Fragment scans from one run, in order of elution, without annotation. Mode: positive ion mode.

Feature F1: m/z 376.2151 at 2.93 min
70.032:29 86.066:26 120.054:100 121.057:8 132.056:19 159.069:19 170.039:10 183.129:9 185.145:13 187.067:12 216.096:8 229.138:74 230.142:12 263.125:18

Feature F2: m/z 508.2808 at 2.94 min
70.032:33 120.054:39 136.051:95 155.059:45 183.130:46 217.117:71 229.139:54 233.112:32 244.151:100 245.114:28 252.120:29 261.109:31 337.214:81 365.210:50

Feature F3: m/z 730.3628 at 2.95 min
70.032:15 86.065:10 120.055:12 129.077:21 147.089:14 183.130:11 217.117:32 226.139:19 244.151:100 245.113:10 245.153:13 340.123:18 488.284:10 730.364:74

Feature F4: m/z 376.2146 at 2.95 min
70.032:34 86.065:20 120.055:100 121.058:11 129.077:9 132.056:20 159.070:24 170.039:16 183.129:11 187.067:11 217.115:11 229.138:88 230.141:12 263.125:10

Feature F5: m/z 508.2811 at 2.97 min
70.032:42 120.055:61 129.077:32 136.051:100 155.059:47 183.130:54 217.117:81 229.139:66 233.112:37 244.151:94 252.120:31 326.197:57 337.214:77 365.210:52

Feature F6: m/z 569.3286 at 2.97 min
70.032:20 136.051:21 183.129:18 217.116:29 226.102:24 229.139:37 231.082:100 243.119:19 244.150:19 265.105:32 326.197:22 337.215:24 360.183:18 468.241:22

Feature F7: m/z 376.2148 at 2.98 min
70.032:20 84.049:5 86.065:8 103.026:6 120.054:100 121.058:9 129.077:7 136.051:11 159.069:6 169.113:8 217.116:7 219.132:6 229.138:45 230.141:7

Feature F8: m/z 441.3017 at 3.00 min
70.032:34 86.066:37 116.044:29 120.054:52 136.051:40 169.112:40 183.093:15 183.129:100 197.110:28 211.127:57 229.138:54 245.171:14 326.197:21 342.228:20

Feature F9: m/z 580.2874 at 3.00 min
86.065:16 120.055:88 129.077:62 181.077:18 183.129:14 209.075:24 240.130:19 251.100:20 260.183:17 268.127:39 286.139:19 313.144:14 433.214:42 580.288:100

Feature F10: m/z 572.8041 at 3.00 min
70.032:19 120.055:19 183.129:40 211.127:37 215.122:37 217.116:23 229.139:100 230.142:18 231.081:18 243.119:35 263.127:26 265.105:18 360.184:47 457.243:41

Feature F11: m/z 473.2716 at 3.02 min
70.032:23 86.066:5 120.054:15 127.061:4 129.077:4 155.059:4 183.129:11 217.116:36 218.120:7 229.138:100 230.142:16 245.113:8 263.126:5 376.214:4

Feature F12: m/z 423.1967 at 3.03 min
84.049:5 86.065:6 110.044:6 120.054:100 121.058:10 129.077:15 132.056:4 146.036:15 159.069:12 177.082:6 188.051:56 189.055:8 191.098:15 205.079:9

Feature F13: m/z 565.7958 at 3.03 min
70.032:23 120.055:26 183.130:100 211.127:97 215.122:37 217.117:38 229.138:51 243.119:39 244.150:26 251.088:49 326.197:74 337.214:30 340.177:25 457.244:34

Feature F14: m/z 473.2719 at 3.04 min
70.032:27 86.066:10 110.043:4 120.054:17 129.077:5 169.112:5 183.129:12 201.105:4 217.116:36 218.119:7 229.139:100 230.142:16 245.113:9 263.125:5

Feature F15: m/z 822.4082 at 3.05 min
120.054:13 166.065:18 169.112:39 197.110:47 229.139:19 244.114:16 263.125:60 326.161:100 327.163:14 332.150:17 397.201:19 532.274:13 560.270:35 588.301:39

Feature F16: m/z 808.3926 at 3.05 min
120.054:30 129.077:28 166.065:25 169.113:61 183.129:23 197.110:56 229.138:58 244.114:24 263.125:76 318.134:27 326.161:100 518.259:31 546.253:41 588.301:38

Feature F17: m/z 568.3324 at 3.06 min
70.032:39 86.066:37 120.054:36 129.077:27 136.051:33 155.059:29 183.129:100 211.126:68 215.122:34 217.117:31 229.139:85 326.197:39 360.185:27 457.243:45

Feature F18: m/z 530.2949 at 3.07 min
70.032:10 120.054:8 127.061:32 128.064:3 155.059:45 156.062:4 183.129:5 217.116:4 229.138:100 230.142:16 274.142:3 284.127:7 302.138:5 376.215:3

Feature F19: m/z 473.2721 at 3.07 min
70.032:33 86.066:17 120.054:27 167.060:12 169.113:11 183.130:27 197.110:9 201.105:11 211.127:12 217.116:32 229.139:100 230.141:16 245.113:9 263.126:13

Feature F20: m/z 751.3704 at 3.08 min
120.055:31 136.051:36 166.065:31 169.112:36 197.110:42 229.139:67 233.113:50 261.110:70 263.126:88 326.161:68 360.184:36 489.232:100 490.233:31 751.369:68

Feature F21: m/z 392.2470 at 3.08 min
70.032:9 84.049:11 86.065:71 87.068:6 110.043:16 120.054:100 121.058:7 129.077:18 136.052:7 166.064:8 183.130:6 199.162:16 233.148:7 279.157:9

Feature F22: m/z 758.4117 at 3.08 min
70.032:13 120.054:14 155.059:15 169.113:15 199.089:12 217.116:23 227.087:33 229.138:45 244.114:38 245.113:19 268.151:13 344.172:100 345.176:19 588.302:28

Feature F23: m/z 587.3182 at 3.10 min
70.032:24 86.066:14 120.055:19 129.077:13 155.059:14 183.129:17 212.086:50 217.117:58 229.139:100 230.141:16 245.114:12 263.126:11 331.166:23 491.227:11

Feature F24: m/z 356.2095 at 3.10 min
70.032:12 84.014:31 84.049:16 86.066:100 87.068:10 110.044:21 120.054:30 129.042:10 129.077:20 130.040:11 132.077:17 195.130:19 197.110:49 198.111:11

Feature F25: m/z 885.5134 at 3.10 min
120.054:4 127.061:3 155.059:14 229.139:100 230.142:12 244.114:3 302.139:10 344.173:3 376.215:9 399.196:4 427.249:3 530.295:47 531.298:14 532.301:3

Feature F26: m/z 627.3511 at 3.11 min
120.054:61 129.077:37 136.051:42 155.059:98 183.130:100 211.126:49 217.117:57 229.138:55 245.113:38 337.214:83 365.210:60 484.288:51 512.283:49 627.350:60

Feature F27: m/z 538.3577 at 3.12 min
70.032:17 86.066:9 120.054:14 129.077:6 169.113:13 183.129:41 197.110:11 211.127:56 212.130:8 215.122:15 229.139:100 230.142:15 310.202:10 538.359:6

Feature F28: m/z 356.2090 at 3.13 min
70.032:11 84.013:36 84.049:10 86.066:100 87.069:8 110.043:15 120.054:15 129.040:11 129.078:13 132.077:25 141.042:10 195.131:15 197.110:70 198.112:12

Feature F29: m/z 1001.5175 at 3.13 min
183.129:5 229.139:14 230.098:12 261.109:5 337.214:17 365.211:23 530.294:6 594.325:42 595.327:11 741.395:7 744.410:6 772.406:16 773.409:7 1001.516:100

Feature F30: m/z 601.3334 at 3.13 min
70.032:31 86.066:19 120.055:32 136.051:24 155.059:18 183.130:37 197.110:19 211.126:26 217.117:72 226.102:43 229.139:100 245.114:22 345.183:23 454.262:20

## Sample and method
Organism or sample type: Paenibacillus
Mass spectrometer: impact HD
Preparation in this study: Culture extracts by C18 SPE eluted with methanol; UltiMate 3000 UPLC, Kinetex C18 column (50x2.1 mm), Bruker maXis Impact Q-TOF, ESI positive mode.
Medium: Nutrient Broth
Material: bacterial culture extract
Time: 48 h
Title: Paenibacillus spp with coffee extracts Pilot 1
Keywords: Paenibacillus, Coffee
